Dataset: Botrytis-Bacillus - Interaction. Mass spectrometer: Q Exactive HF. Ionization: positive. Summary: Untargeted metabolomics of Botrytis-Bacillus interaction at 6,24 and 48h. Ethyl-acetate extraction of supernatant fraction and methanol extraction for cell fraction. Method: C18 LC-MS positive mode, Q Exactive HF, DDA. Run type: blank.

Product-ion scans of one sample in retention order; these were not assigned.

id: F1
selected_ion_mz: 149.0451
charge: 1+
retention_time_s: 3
mz_array: [73.048,75.027,75.038,91.058,93.037,115.970,121.029,138.986,149.045]
intensity_array: [531,327,113,999,339,220,280,107,697]

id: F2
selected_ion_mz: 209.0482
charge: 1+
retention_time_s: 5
mz_array: [54.772,66.781,93.207,135.194,140.487,185.927,203.939,204.586]
intensity_array: [273,266,241,264,260,304,999,298]

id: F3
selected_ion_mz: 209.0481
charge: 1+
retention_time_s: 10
mz_array: [82.105,143.966,169.168,203.938]
intensity_array: [324,351,310,999]

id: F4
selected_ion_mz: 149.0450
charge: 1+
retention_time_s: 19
mz_array: [65.039,73.047,91.058,93.037,104.982,121.029,121.039,125.003,137.834,149.045]
intensity_array: [436,554,999,682,299,755,562,369,370,642]

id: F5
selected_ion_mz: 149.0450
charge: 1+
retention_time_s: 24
mz_array: [73.047,75.027,91.058,93.037,97.008,121.028,149.045]
intensity_array: [489,291,999,585,219,509,712]

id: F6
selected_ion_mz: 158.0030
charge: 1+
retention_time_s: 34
mz_array: [72.081,78.998,97.008,106.992,112.076,113.060,125.003]
intensity_array: [53,87,357,244,42,41,999]

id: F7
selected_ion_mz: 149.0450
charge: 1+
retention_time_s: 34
mz_array: [73.047,75.027,91.058,93.037,121.029,121.065,149.045]
intensity_array: [493,179,999,491,282,121,591]

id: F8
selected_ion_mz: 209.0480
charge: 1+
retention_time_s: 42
mz_array: [112.857,113.867,115.968,203.938,209.047]
intensity_array: [326,295,339,999,381]

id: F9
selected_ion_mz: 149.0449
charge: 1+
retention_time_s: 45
mz_array: [73.047,75.027,91.058,93.037,115.969,121.029,149.045]
intensity_array: [432,282,999,511,169,270,559]

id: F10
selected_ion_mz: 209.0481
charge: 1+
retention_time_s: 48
mz_array: [50.688,83.006,101.435,203.938]
intensity_array: [460,417,379,999]

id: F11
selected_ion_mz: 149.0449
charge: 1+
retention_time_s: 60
mz_array: [73.047,75.027,78.976,79.949,91.058,93.037,93.054,115.970,121.029,138.986,140.905,149.045]
intensity_array: [480,220,73,123,999,622,86,146,244,135,90,500]

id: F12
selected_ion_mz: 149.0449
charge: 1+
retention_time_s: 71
mz_array: [51.979,65.039,73.048,75.027,79.950,91.058,93.037,115.971,116.966,121.029,149.045]
intensity_array: [113,102,563,330,130,999,634,205,218,334,812]

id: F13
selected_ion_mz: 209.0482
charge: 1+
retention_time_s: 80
mz_array: [55.929,59.871,135.023,155.595,203.938]
intensity_array: [473,514,582,445,999]

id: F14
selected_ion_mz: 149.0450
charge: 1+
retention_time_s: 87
mz_array: [73.048,75.027,91.058,93.037,115.970,121.029,138.986,149.045]
intensity_array: [394,338,999,435,261,213,128,622]

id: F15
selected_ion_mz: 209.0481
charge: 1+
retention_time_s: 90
mz_array: [66.049,74.875,88.100,97.067,203.938]
intensity_array: [386,352,331,337,999]

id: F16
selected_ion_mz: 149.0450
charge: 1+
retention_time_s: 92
mz_array: [73.047,75.027,79.949,91.058,93.037,115.970,121.029,138.987,149.045]
intensity_array: [433,228,112,999,454,177,222,100,746]

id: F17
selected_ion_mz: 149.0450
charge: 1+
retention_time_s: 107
mz_array: [73.047,75.027,91.058,93.037,115.971,121.029,133.014,149.045]
intensity_array: [443,288,999,494,279,261,137,789]

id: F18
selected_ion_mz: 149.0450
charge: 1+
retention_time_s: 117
mz_array: [73.047,75.027,91.058,93.037,96.957,115.970,121.029,138.986,143.977,149.045]
intensity_array: [457,246,999,400,91,254,255,126,99,694]

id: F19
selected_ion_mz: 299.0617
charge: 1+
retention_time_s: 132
mz_array: [67.998,91.058,192.843,224.277,243.880,268.996,283.030,285.026,299.062]
intensity_array: [44,65,55,72,50,69,170,129,999]

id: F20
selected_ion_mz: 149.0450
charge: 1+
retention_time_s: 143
mz_array: [73.047,75.027,91.058,93.037,115.970,121.029,133.015,149.045]
intensity_array: [508,314,999,569,272,184,102,707]

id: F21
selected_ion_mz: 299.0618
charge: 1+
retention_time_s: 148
mz_array: [75.041,224.277,271.717,283.031,285.028,291.716,299.062]
intensity_array: [75,73,63,240,142,64,999]

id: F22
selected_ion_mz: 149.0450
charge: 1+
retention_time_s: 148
mz_array: [65.039,73.048,75.027,91.058,93.037,115.970,116.967,121.029,149.045]
intensity_array: [135,562,286,999,460,194,123,280,632]

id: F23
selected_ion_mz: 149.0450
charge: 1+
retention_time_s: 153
mz_array: [65.039,70.943,73.047,75.027,91.058,93.037,115.970,121.029,121.039,137.918,149.045]
intensity_array: [140,105,445,291,999,617,330,290,119,108,571]

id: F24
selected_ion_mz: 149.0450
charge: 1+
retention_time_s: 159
mz_array: [50.968,73.047,75.027,91.030,91.058,93.037,115.971,121.029,138.987,149.045]
intensity_array: [84,443,338,94,999,356,140,210,126,582]

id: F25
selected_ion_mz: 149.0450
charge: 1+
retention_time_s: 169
mz_array: [65.039,73.047,75.027,81.998,91.058,93.037,115.970,121.029,121.039,138.986,149.045]
intensity_array: [131,402,280,85,999,469,179,263,101,130,556]

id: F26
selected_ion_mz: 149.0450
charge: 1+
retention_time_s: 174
mz_array: [65.040,73.047,75.027,83.975,91.058,93.037,115.970,118.999,121.029,145.935,149.044]
intensity_array: [99,395,316,74,999,345,149,106,184,95,422]

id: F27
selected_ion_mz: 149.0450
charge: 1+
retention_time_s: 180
mz_array: [54.076,73.047,75.027,79.949,91.058,93.037,94.042,114.971,115.970,121.028,138.986,149.045]
intensity_array: [92,339,269,172,999,493,92,90,134,247,83,508]

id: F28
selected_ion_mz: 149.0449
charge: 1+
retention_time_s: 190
mz_array: [73.043,73.047,75.027,91.058,93.037,115.970,121.029,149.045]
intensity_array: [99,459,211,999,485,193,307,698]

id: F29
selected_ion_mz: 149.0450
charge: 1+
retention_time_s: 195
mz_array: [57.006,62.920,63.092,65.046,73.047,75.027,91.058,93.038,115.970,121.029,121.039,149.045]
intensity_array: [96,115,107,114,428,245,999,527,199,349,159,646]

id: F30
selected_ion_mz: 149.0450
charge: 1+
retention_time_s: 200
mz_array: [73.047,75.027,91.058,93.037,115.970,121.029,138.986,149.045]
intensity_array: [460,232,999,373,180,191,97,706]

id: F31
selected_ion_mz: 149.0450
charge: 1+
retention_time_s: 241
mz_array: [65.039,73.047,75.027,91.058,93.037,103.910,115.970,121.029,121.039,149.045]
intensity_array: [146,471,286,999,423,114,166,642,171,741]

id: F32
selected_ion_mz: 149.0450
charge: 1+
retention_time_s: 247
mz_array: [65.039,73.047,75.027,91.058,93.037,115.971,121.029,121.038,143.979,149.044]
intensity_array: [250,537,215,999,507,162,827,181,120,719]

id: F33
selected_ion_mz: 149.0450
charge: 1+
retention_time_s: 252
mz_array: [65.040,73.048,75.027,91.058,93.037,115.970,121.029,149.045]
intensity_array: [114,559,346,999,618,141,440,477]

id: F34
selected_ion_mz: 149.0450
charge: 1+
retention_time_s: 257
mz_array: [50.974,61.949,73.047,75.027,91.058,93.037,99.935,115.970,116.071,118.853,121.029,121.038,149.045]
intensity_array: [119,106,410,252,999,598,106,176,123,126,480,137,648]

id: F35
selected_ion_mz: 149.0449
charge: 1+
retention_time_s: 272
mz_array: [50.045,65.039,73.048,73.051,75.027,91.058,93.037,115.970,121.029,121.039,121.065,149.044]
intensity_array: [69,254,401,77,234,701,317,121,999,181,108,518]

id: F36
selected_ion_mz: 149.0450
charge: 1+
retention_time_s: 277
mz_array: [73.047,75.027,91.058,93.037,115.970,121.029,149.044]
intensity_array: [466,177,999,445,111,335,467]

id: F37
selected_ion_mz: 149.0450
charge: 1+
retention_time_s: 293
mz_array: [65.039,73.047,75.027,91.058,93.037,121.029,149.045]
intensity_array: [114,642,267,999,442,370,794]

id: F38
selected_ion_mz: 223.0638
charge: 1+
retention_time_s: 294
mz_array: [53.010,63.943,66.077,91.058,93.055,209.012,219.815,223.064]
intensity_array: [138,127,136,401,142,203,999,415]

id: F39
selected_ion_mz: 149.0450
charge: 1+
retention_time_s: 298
mz_array: [65.039,67.931,73.047,75.027,91.058,93.037,102.860,115.970,121.029,127.893,149.045]
intensity_array: [157,131,330,302,999,457,112,164,412,117,642]

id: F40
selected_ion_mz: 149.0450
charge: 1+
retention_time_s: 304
mz_array: [73.048,75.026,91.058,93.037,121.028,149.045]
intensity_array: [327,293,999,503,349,772]

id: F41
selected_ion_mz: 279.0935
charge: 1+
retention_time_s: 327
mz_array: [119.087,146.136,201.047,219.057,224.277,279.094]
intensity_array: [38,38,92,404,130,999]

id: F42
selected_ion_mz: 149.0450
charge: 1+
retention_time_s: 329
mz_array: [57.909,73.047,75.027,78.938,91.058,93.037,121.029,121.039,149.045]
intensity_array: [118,410,327,118,999,595,271,171,701]

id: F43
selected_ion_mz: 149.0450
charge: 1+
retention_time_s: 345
mz_array: [65.039,73.047,75.027,91.058,93.037,107.086,121.029,121.038,149.044]
intensity_array: [296,624,340,999,445,185,459,153,805]

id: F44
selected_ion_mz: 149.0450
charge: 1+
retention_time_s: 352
mz_array: [63.029,65.039,73.047,75.027,91.058,93.037,111.044,121.029,121.040,149.045]
intensity_array: [85,304,148,187,514,149,141,999,258,273]

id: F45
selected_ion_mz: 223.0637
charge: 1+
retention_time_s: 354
mz_array: [75.001,78.982,91.058,124.952,171.826,223.064]
intensity_array: [421,435,999,403,498,779]

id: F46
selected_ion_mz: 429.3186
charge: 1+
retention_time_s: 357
mz_array: [66.928,71.903,151.079,217.815,217.834,217.854,217.875,218.762,251.205,429.318]
intensity_array: [64,57,57,131,216,195,95,249,64,999]

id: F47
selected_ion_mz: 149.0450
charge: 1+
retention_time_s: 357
mz_array: [60.907,73.047,75.027,86.925,91.058,93.037,119.049,121.029,121.039,125.159,149.045]
intensity_array: [172,487,332,199,999,507,178,744,273,192,568]

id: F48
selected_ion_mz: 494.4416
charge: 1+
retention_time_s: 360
mz_array: [57.071,74.097]
intensity_array: [114,999]

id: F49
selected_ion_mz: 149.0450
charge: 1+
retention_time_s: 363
mz_array: [73.047,73.051,75.027,91.058,93.037,121.028,121.038,149.045]
intensity_array: [753,183,403,999,577,689,244,861]

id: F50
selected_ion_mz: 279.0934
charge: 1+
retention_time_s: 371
mz_array: [61.894,201.046,219.057,220.800,279.093]
intensity_array: [23,80,367,115,999]

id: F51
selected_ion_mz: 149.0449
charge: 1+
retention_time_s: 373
mz_array: [73.047,75.026,83.895,91.058,121.029,149.045]
intensity_array: [326,465,334,999,556,610]

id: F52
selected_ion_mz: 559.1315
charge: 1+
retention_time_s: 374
mz_array: [83.985,112.945,118.045,156.163,239.960,271.886,303.072,303.320,318.773,535.116,559.132]
intensity_array: [23,28,22,22,24,23,23,46,27,24,999]

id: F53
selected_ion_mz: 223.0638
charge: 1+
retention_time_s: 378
mz_array: [86.101,223.065]
intensity_array: [558,999]

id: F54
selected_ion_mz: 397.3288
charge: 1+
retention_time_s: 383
mz_array: [66.050,79.093,83.067,303.322,397.330]
intensity_array: [51,48,56,100,999]

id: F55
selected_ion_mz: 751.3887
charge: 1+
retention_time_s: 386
mz_array: [64.065,110.049,218.884,303.323,563.916,631.442,716.268,751.388]
intensity_array: [50,44,437,60,50,269,49,999]

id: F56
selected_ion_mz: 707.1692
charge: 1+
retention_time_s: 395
mz_array: [303.333,523.025,587.416,707.170]
intensity_array: [150,66,73,999]

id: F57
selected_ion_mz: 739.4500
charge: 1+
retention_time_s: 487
mz_array: [176.993,198.974,216.985,217.852,303.321,423.186,475.243,739.449]
intensity_array: [51,999,50,319,41,67,51,377]

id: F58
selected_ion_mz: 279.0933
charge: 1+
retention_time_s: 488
mz_array: [118.045,201.046,219.057,220.790,220.817,279.094]
intensity_array: [36,56,355,141,45,999]

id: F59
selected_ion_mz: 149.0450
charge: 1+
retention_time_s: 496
mz_array: [73.047,75.027,91.058,93.037,121.029,149.045]
intensity_array: [281,285,999,370,200,444]

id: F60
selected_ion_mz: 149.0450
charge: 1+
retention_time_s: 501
mz_array: [51.048,73.047,75.026,91.058,93.037,121.028,128.875,149.045]
intensity_array: [120,510,251,999,500,286,126,537]
